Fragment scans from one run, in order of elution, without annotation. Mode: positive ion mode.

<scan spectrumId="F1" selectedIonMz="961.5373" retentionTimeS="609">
<mass_to_charge>525.2167 547.1847 579.2214 580.2209 581.2202 582.2267 623.2106 624.2145 625.2134 626.2089 651.2086 652.2101 653.2151 654.2100 682.2260 683.2292 684.2278 685.2266 957.7336 958.7343 959.7398 961.5348</mass_to_charge>
<relInt>30 36 597 234 131 46 1000 450 288 60 602 285 149 59 674 449 216 63 61 76 41 85</relInt>
</scan>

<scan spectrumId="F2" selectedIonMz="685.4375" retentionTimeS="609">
<mass_to_charge>682.5509 685.4363</mass_to_charge>
<relInt>9 1000</relInt>
</scan>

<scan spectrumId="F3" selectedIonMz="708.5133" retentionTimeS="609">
<mass_to_charge>439.2000 440.2004 495.2619 496.2670 497.2694 551.3273 552.3310 553.3309 607.3895 607.4803 608.3939 609.3940 637.4161 638.4094 639.4929 640.5033 663.4539 664.4572 665.4601 705.5679 708.5099</mass_to_charge>
<relInt>141 41 828 328 28 1000 352 76 929 21 453 72 30 22 37 21 777 344 75 38 42</relInt>
</scan>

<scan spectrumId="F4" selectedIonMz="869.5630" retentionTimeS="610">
<mass_to_charge>591.2592 592.2637 593.2718 866.6751 867.6780 869.5614</mass_to_charge>
<relInt>579 245 77 194 110 1000</relInt>
</scan>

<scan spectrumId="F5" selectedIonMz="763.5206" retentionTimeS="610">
<mass_to_charge>101.0436 102.1001 223.0436 281.0424 299.0521 355.0604 357.0598 402.2979 403.2981 485.1029 630.5438 639.4990 692.5258 693.4575 702.5101 760.5598 760.6353 761.5926</mass_to_charge>
<relInt>1000 348 164 221 179 332 196 639 264 143 252 132 227 139 225 277 175 423</relInt>
</scan>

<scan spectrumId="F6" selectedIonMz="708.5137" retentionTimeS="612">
<mass_to_charge>283.2512 439.1992 440.1972 495.2642 496.2663 551.3280 552.3353 553.3358 607.3894 608.3992 609.3987 637.4072 638.4084 639.4990 640.4951 642.4279 663.4515 664.4592 665.4574 705.4855 705.5544 706.5766</mass_to_charge>
<relInt>66 232 127 824 343 1000 330 90 963 300 72 147 95 579 180 71 800 486 89 66 111 79</relInt>
</scan>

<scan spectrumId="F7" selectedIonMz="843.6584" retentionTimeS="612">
<mass_to_charge>283.2476 284.2528 503.2377 504.2414 565.2407 566.2526 614.4941 635.3928 664.6240 665.6299 839.6688 840.4938 840.6569 841.6595 843.6580</mass_to_charge>
<relInt>17 12 8 5 18 8 7 5 6 5 6 9 55 29 1000</relInt>
</scan>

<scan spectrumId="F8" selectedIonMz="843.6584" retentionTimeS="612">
<mass_to_charge>283.2486 284.2563 565.2425 566.2493 779.5677 840.6640 841.6563 843.6592</mass_to_charge>
<relInt>12 7 22 11 8 29 28 1000</relInt>
</scan>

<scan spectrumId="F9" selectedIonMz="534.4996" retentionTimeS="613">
<mass_to_charge>105.0436 280.2560 282.2675 283.2699 292.2508 310.2625 462.4038 463.4150 464.4198 465.4250 466.4346 531.3875 531.4753 532.3755 532.4866 534.5014</mass_to_charge>
<relInt>21 16 28 9 9 32 10 8 55 16 8 6 30 10 300 1000</relInt>
</scan>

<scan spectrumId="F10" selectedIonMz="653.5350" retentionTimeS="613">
<mass_to_charge>149.1095 588.5330 589.4806 590.4882 650.5328 651.5270 651.5692 653.5331</mass_to_charge>
<relInt>20 48 298 55 42 44 34 1000</relInt>
</scan>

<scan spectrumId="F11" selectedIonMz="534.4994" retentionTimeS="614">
<mass_to_charge>105.0442 262.2428 264.2572 280.2493 281.2801 282.2181 282.2666 299.2946 310.2618 464.4217 465.4262 466.4366 467.4413 479.4433 531.4711 532.4858 534.5003</mass_to_charge>
<relInt>40 7 8 10 14 7 110 31 16 56 30 19 7 8 28 316 1000</relInt>
</scan>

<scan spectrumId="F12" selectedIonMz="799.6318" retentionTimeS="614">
<mass_to_charge>159.0953 283.2515 284.2577 299.0539 314.2662 355.0605 630.5458 665.4963 666.5143 795.5895 795.6465 796.4626 796.6130 797.1114 797.5356 797.6274 797.6747 799.6311</mass_to_charge>
<relInt>6 6 10 9 5 6 5 8 7 7 7 8 13 8 16 11 11 1000</relInt>
</scan>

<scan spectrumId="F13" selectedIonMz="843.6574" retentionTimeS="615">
<mass_to_charge>121.0749 158.9421 293.1560 300.2753 353.2541 503.2454 504.2429 565.2483 566.2481 569.2642 614.4807 779.5656 839.6555 840.5092 840.5862 840.6720 841.5005 841.6505 843.6577</mass_to_charge>
<relInt>34 42 35 34 37 105 43 147 114 43 57 48 90 45 44 291 33 321 1000</relInt>
</scan>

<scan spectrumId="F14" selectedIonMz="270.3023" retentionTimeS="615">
<mass_to_charge>82.0362 186.2038 226.2359 254.2339 270.3020</mass_to_charge>
<relInt>27 291 84 41 1000</relInt>
</scan>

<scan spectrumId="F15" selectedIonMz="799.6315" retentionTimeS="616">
<mass_to_charge>283.2497 284.2549 796.6046 796.6514 797.6265 799.6312</mass_to_charge>
<relInt>8 7 7 8 9 1000</relInt>
</scan>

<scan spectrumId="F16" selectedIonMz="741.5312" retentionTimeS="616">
<mass_to_charge>195.0504 378.2948 569.4564 570.4493 620.4949 621.5219 655.4919 656.4924 657.4984 676.5908 677.5836 738.5492 738.6042 738.6619 739.6024 741.5298</mass_to_charge>
<relInt>11 10 20 7 6 7 162 105 16 57 12 8 12 7 41 1000</relInt>
</scan>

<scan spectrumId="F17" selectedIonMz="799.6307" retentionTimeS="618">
<mass_to_charge>283.2475 284.2630 297.0730 664.4580 729.4854 734.6339 796.6412 797.5497 797.6317 799.6308</mass_to_charge>
<relInt>13 5 5 5 5 6 21 8 25 1000</relInt>
</scan>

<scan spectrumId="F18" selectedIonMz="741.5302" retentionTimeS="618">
<mass_to_charge>378.2888 569.4544 655.4904 656.4957 657.4983 676.5859 677.5860 738.5916 739.6047 739.6552 741.5298</mass_to_charge>
<relInt>7 20 191 97 22 39 16 14 15 5 1000</relInt>
</scan>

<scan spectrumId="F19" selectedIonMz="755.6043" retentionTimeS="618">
<mass_to_charge>283.2578 616.4980 691.5394 752.6053 753.5410 753.6207 755.6032</mass_to_charge>
<relInt>6 14 5 8 15 5 1000</relInt>
</scan>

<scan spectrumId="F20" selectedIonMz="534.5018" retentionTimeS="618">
<mass_to_charge>105.0426 281.2838 282.2674 283.2704 299.2928 464.4189 465.4264 466.4409 531.3480 531.4753 532.3882 532.4847 534.5009</mass_to_charge>
<relInt>19 35 265 36 29 31 29 11 11 26 8 329 1000</relInt>
</scan>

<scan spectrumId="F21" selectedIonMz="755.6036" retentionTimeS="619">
<mass_to_charge>479.2277 752.6187 753.5613 753.6113 755.6038</mass_to_charge>
<relInt>6 6 5 5 1000</relInt>
</scan>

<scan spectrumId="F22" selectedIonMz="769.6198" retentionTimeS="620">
<mass_to_charge>148.0973 283.2512 402.2916 454.1668 637.4136 682.5151 702.5958 703.5811 765.5800 765.6398 766.5474 766.6181 767.6230 767.7400 769.6199</mass_to_charge>
<relInt>6 6 13 7 6 5 16 5 6 7 5 48 47 6 1000</relInt>
</scan>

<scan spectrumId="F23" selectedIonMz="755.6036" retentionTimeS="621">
<mass_to_charge>283.2516 752.6093 755.6033</mass_to_charge>
<relInt>6 7 1000</relInt>
</scan>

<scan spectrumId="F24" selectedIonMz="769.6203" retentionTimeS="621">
<mass_to_charge>79.0261 171.0989 402.2900 403.3015 461.3614 503.9878 531.4936 637.4149 702.5977 703.6140 765.5911 766.5358 766.6204 767.5829 767.6351 769.6202</mass_to_charge>
<relInt>7 8 12 8 9 7 7 9 23 9 10 12 71 32 29 1000</relInt>
</scan>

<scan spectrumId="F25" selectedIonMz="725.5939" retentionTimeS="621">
<mass_to_charge>225.0261 283.2537 294.3037 300.0471 355.0555 422.2676 460.3956 495.2666 589.4808 590.4936 656.5691 657.5661 665.5120 668.5457 685.4420 686.4484 687.4526 722.4966 722.6093 723.4781 723.5757 725.5925</mass_to_charge>
<relInt>7 6 6 5 6 6 9 7 25 9 13 6 6 7 74 43 13 12 7 8 26 1000</relInt>
</scan>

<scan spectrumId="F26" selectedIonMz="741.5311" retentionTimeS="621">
<mass_to_charge>116.0436 138.0358 142.9152 282.2643 299.0520 378.2979 569.4412 620.5005 621.5234 655.4952 656.4830 657.5012 669.5677 670.5574 676.5828 677.5909 738.4942 738.5809 739.6042 739.7032 741.5289</mass_to_charge>
<relInt>50 46 66 55 68 56 62 45 52 253 145 70 46 84 198 100 59 149 478 47 1000</relInt>
</scan>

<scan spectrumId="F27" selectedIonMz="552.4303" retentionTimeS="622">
<mass_to_charge>109.0756 119.0602 121.0748 133.0759 145.0779 157.0793 159.0940 165.1039 171.0969 175.1290 177.1461 197.1144 205.1410 211.1292 336.2332 459.3584 460.3608 472.3652 549.5180 550.5139 550.6262 552.4265</mass_to_charge>
<relInt>299 670 365 358 433 596 350 349 477 347 382 306 1000 296 331 862 371 331 302 306 950 326</relInt>
</scan>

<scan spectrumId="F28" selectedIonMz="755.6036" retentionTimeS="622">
<mass_to_charge>283.2561 284.2543 479.2247 589.4911 752.6117 753.5854 755.6036</mass_to_charge>
<relInt>6 8 8 6 22 23 1000</relInt>
</scan>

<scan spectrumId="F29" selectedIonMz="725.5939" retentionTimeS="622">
<mass_to_charge>589.4699 668.5611 685.4354 686.4422 722.5089 722.5973 723.4983 723.5743 725.5924</mass_to_charge>
<relInt>9 5 40 17 19 6 8 12 1000</relInt>
</scan>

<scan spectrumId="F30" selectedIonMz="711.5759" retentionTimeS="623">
<mass_to_charge>408.2251 418.2065 436.2174 437.2206 495.2635 496.2709 551.3255 552.3319 607.3901 608.3954 641.5167 642.5095 663.4546 664.4517 708.5820 709.5772 711.5767</mass_to_charge>
<relInt>10 7 34 8 16 6 15 7 15 13 9 9 12 6 6 10 1000</relInt>
</scan>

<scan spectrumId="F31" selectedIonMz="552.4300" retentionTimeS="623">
<mass_to_charge>119.0600 121.0760 133.0765 145.0785 147.0945 157.0804 159.0948 161.1122 171.0984 173.1123 175.1279 177.1441 183.0985 187.1288 191.1229 205.1413 336.2361 459.3573 460.3627 472.3676 550.6296 552.4272</mass_to_charge>
<relInt>374 295 291 341 275 328 268 243 343 288 238 329 242 283 255 916 327 1000 286 333 458 247</relInt>
</scan>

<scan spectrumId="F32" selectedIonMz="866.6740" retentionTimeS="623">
<mass_to_charge>353.2564 500.3197 587.2247 640.5087 728.4578 811.4607 863.4945 863.6791 864.5079 864.6436 866.6742</mass_to_charge>
<relInt>6 7 12 6 8 7 27 8 13 6 1000</relInt>
</scan>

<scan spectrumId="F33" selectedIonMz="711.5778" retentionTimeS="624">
<mass_to_charge>436.2215 495.2737 551.3235 607.3959 708.5894 709.5688 711.5770</mass_to_charge>
<relInt>9 6 10 8 8 5 1000</relInt>
</scan>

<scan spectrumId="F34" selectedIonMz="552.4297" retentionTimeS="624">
<mass_to_charge>119.0596 121.0758 133.0772 145.0782 147.0941 157.0796 159.0957 161.1110 171.0976 177.1442 185.1136 191.1250 197.1151 205.1414 211.1319 336.2339 459.3575 460.3612 472.3647 473.3695 550.6293 552.4304</mass_to_charge>
<relInt>327 249 215 235 211 298 201 202 276 229 225 213 277 1000 186 324 777 382 461 181 209 193</relInt>
</scan>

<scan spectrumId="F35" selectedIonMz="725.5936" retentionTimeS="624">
<mass_to_charge>284.2530 588.5410 685.4436 686.4435 722.5159 723.5121 723.5750 725.5928</mass_to_charge>
<relInt>7 10 27 21 10 7 11 1000</relInt>
</scan>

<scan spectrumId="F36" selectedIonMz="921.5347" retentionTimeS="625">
<mass_to_charge>565.1997 583.2092 584.2115 585.2070 593.1923 623.2509 625.2219 626.2234 627.2213 628.2228 639.2850 642.2273 643.2332 644.2351 645.2304 646.2343 903.5236 904.5289 905.5294 919.5748 919.6938 921.5352</mass_to_charge>
<relInt>28 87 44 36 72 84 773 280 299 99 28 144 1000 436 352 110 77 51 28 45 81 340</relInt>
</scan>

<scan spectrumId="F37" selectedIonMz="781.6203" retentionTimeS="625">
<mass_to_charge>116.0816 130.0645 225.0456 283.2478 417.3106 642.5291 644.5430 711.5670 718.6046 777.6268 778.5458 778.6212 778.6780 779.4697 779.5186 779.6006 781.6212</mass_to_charge>
<relInt>16 15 13 13 12 12 21 18 40 14 27 29 18 18 24 105 1000</relInt>
</scan>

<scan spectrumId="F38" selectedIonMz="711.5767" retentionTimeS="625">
<mass_to_charge>641.5112 711.5762</mass_to_charge>
<relInt>6 1000</relInt>
</scan>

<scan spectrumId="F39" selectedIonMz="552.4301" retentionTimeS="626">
<mass_to_charge>105.0426 119.0602 121.0761 133.0774 145.0786 147.0942 157.0797 159.0952 165.1064 171.0967 173.1122 177.1444 185.1139 191.1239 205.1409 211.1308 283.1934 336.2346 459.3576 460.3595 472.3653 473.3694</mass_to_charge>
<relInt>151 296 231 179 202 190 295 225 154 220 169 155 162 201 1000 169 156 367 562 244 646 219</relInt>
</scan>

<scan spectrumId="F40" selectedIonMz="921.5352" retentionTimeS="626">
<mass_to_charge>565.2040 583.2076 584.2077 593.1951 605.2358 623.2501 624.2542 625.2205 626.2230 627.2197 628.2217 642.2244 643.2314 644.2342 645.2300 646.2329 903.5248 904.5274 905.5221 906.5209 919.6924 921.5336</mass_to_charge>
<relInt>32 70 29 64 27 58 29 1000 364 351 105 125 656 268 249 73 100 68 55 26 73 160</relInt>
</scan>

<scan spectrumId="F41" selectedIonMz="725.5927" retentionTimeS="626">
<mass_to_charge>147.0953 149.0214 223.0454 284.2554 284.9892 460.4122 588.5250 589.5333 643.4987 685.4368 686.4459 687.4555 722.5443 722.7476 723.5303 723.5755 725.5926</mass_to_charge>
<relInt>6 5 11 6 5 6 32 15 6 40 18 6 5 6 11 12 1000</relInt>
</scan>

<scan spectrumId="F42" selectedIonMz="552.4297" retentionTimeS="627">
<mass_to_charge>105.0430 119.0601 121.0761 133.0769 135.0573 145.0780 147.0941 157.0793 159.0950 161.1107 165.1068 171.0961 183.0982 191.1247 197.1139 205.1413 336.2355 349.2438 459.3569 460.3611 472.3665 473.3692</mass_to_charge>
<relInt>152 267 212 231 166 237 190 281 178 154 185 255 151 194 193 1000 389 151 558 183 565 199</relInt>
</scan>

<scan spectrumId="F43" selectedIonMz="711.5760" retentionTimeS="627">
<mass_to_charge>284.2519 495.2650 551.3250 552.3275 607.3911 641.5144 708.5898 709.5630 711.5760</mass_to_charge>
<relInt>5 10 18 9 9 8 30 18 1000</relInt>
</scan>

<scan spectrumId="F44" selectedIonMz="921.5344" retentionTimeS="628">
<mass_to_charge>565.1985 583.2059 591.2601 593.1954 594.1962 605.2388 623.2501 624.2520 625.2207 626.2238 627.2206 628.2204 642.2253 643.2302 644.2330 645.2290 646.2305 903.5220 904.5236 905.5219 919.5789 921.5329</mass_to_charge>
<relInt>39 48 43 71 35 41 83 33 1000 410 383 114 90 365 202 160 48 113 67 54 30 111</relInt>
</scan>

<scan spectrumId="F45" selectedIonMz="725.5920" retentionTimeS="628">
<mass_to_charge>142.9177 223.0427 281.0391 293.1867 299.0596 300.0495 460.3869 460.4200 467.2995 469.2870 588.5275 656.5646 657.5775 685.4357 686.4334 687.4416 687.4878 722.4767 722.6024 723.4583 723.5767 725.5934</mass_to_charge>
<relInt>7 10 9 7 11 11 10 7 8 7 53 24 9 69 41 13 7 10 15 8 27 1000</relInt>
</scan>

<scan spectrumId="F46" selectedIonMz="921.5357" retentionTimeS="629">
<mass_to_charge>531.2379 583.2062 591.2586 592.2607 593.1925 623.2523 625.2209 626.2245 627.2222 628.2237 642.2214 643.2318 644.2360 645.2278 646.2346 659.2880 677.2974 903.5248 904.5294 905.5253 919.5594 921.5369</mass_to_charge>
<relInt>41 49 230 114 68 90 1000 367 369 98 112 422 176 193 74 36 84 88 40 49 110 86</relInt>
</scan>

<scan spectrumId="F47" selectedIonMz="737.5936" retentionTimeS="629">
<mass_to_charge>211.0782 283.2468 378.2960 380.3008 462.2835 666.5152 667.5127 668.5460 671.5795 734.6079 734.7455 735.4882 735.5889 737.5928</mass_to_charge>
<relInt>8 8 10 8 7 15 13 9 9 21 12 24 34 1000</relInt>
</scan>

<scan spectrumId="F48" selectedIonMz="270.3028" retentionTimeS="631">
<mass_to_charge>111.0892 184.1867 186.2020 226.2380 270.3033</mass_to_charge>
<relInt>20 28 236 103 1000</relInt>
</scan>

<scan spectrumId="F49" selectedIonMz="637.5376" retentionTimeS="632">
<mass_to_charge>283.1367 359.1544 395.1795 400.3692 634.4847 634.5621 635.1407 635.4416 635.5337 635.6326 637.5397</mass_to_charge>
<relInt>6 10 6 6 5 8 13 8 22 7 1000</relInt>
</scan>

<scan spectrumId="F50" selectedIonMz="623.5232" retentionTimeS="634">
<mass_to_charge>269.9279 274.9193 287.9356 289.9296 331.9454 351.9480 393.9642 413.9718 415.9667 455.9861 457.9822 475.9908 477.9853 540.0041 541.0086 558.0148 620.4274 620.5325 621.4346 621.5280 621.5784 623.5230</mass_to_charge>
<relInt>6 5 8 5 14 9 23 12 11 26 15 14 35 96 14 41 11 5 6 9 6 1000</relInt>
</scan>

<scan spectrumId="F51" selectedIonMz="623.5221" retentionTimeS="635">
<mass_to_charge>331.9480 367.2711 393.9608 413.9684 415.9673 455.9830 475.9907 477.9866 540.0032 541.0106 558.0132 620.5076 621.4249 623.5221</mass_to_charge>
<relInt>6 6 15 6 13 11 13 28 54 11 25 5 7 1000</relInt>
</scan>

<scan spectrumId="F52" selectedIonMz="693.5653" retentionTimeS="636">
<mass_to_charge>436.3278 613.5329 690.4979 690.5328 690.6791 691.4604 691.5619 693.5663</mass_to_charge>
<relInt>11 10 10 17 11 26 24 1000</relInt>
</scan>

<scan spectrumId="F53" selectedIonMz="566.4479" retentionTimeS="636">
<mass_to_charge>105.0438 119.0606 131.0620 135.0932 145.0797 147.0923 153.1073 157.0783 159.0951 169.0801 171.0952 173.1111 183.0979 187.1301 197.1128 205.1393 209.1160 282.2664 474.3832 563.5298 564.5118 564.5441</mass_to_charge>
<relInt>452 479 516 436 664 416 1000 980 402 359 747 352 584 488 612 389 516 341 382 741 475 612</relInt>
</scan>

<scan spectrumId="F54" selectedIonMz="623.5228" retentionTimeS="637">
<mass_to_charge>393.9659 413.9711 455.9832 475.9897 477.9836 540.0056 558.0162 623.5229</mass_to_charge>
<relInt>8 6 7 12 18 34 10 1000</relInt>
</scan>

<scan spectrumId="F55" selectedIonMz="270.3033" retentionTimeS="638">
<mass_to_charge>97.0711 102.1001 114.1023 149.0859 158.1704 186.2027 187.2068 188.2144 226.2383 270.3026</mass_to_charge>
<relInt>46 51 31 26 32 229 36 24 190 1000</relInt>
</scan>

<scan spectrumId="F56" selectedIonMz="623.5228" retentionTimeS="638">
<mass_to_charge>393.9639 475.9948 477.9875 540.0040 558.0196 623.5230</mass_to_charge>
<relInt>6 6 9 22 7 1000</relInt>
</scan>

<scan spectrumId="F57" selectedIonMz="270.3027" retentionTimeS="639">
<mass_to_charge>184.1879 186.2041 226.2371 227.2433 268.2502 270.3021</mass_to_charge>
<relInt>27 268 152 54 26 1000</relInt>
</scan>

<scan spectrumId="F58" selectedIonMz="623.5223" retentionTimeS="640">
<mass_to_charge>331.9449 393.9648 413.9681 415.9684 455.9835 457.9745 475.9926 477.9850 478.9756 540.0017 541.0082 558.0126 620.5215 623.5219</mass_to_charge>
<relInt>13 18 13 8 17 10 22 24 5 62 12 21 9 1000</relInt>
</scan>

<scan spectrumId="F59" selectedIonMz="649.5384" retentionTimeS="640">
<mass_to_charge>240.1016 386.3444 646.4485 646.5548 647.4428 647.5817 647.6326 649.5388</mass_to_charge>
<relInt>6 6 6 11 23 14 5 1000</relInt>
</scan>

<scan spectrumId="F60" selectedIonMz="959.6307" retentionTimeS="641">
<mass_to_charge>503.2444 521.2510 565.2429 566.2438 579.2676 593.3104 606.2469 607.2540 608.2625 621.2324 621.3071 622.3096 653.2615 681.3294 682.3282 683.3367 799.5556 800.5644 885.5571 886.5636 887.5627 959.6302</mass_to_charge>
<relInt>161 104 508 108 79 81 85 411 134 160 293 141 84 737 305 95 224 77 681 366 145 1000</relInt>
</scan>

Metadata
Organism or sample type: Cyanobacteria
Instrument: maXis
Method: C18 reversed phase, ESI, maXis Q-TOF
Project: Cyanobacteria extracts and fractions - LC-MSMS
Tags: Cyanobacteria
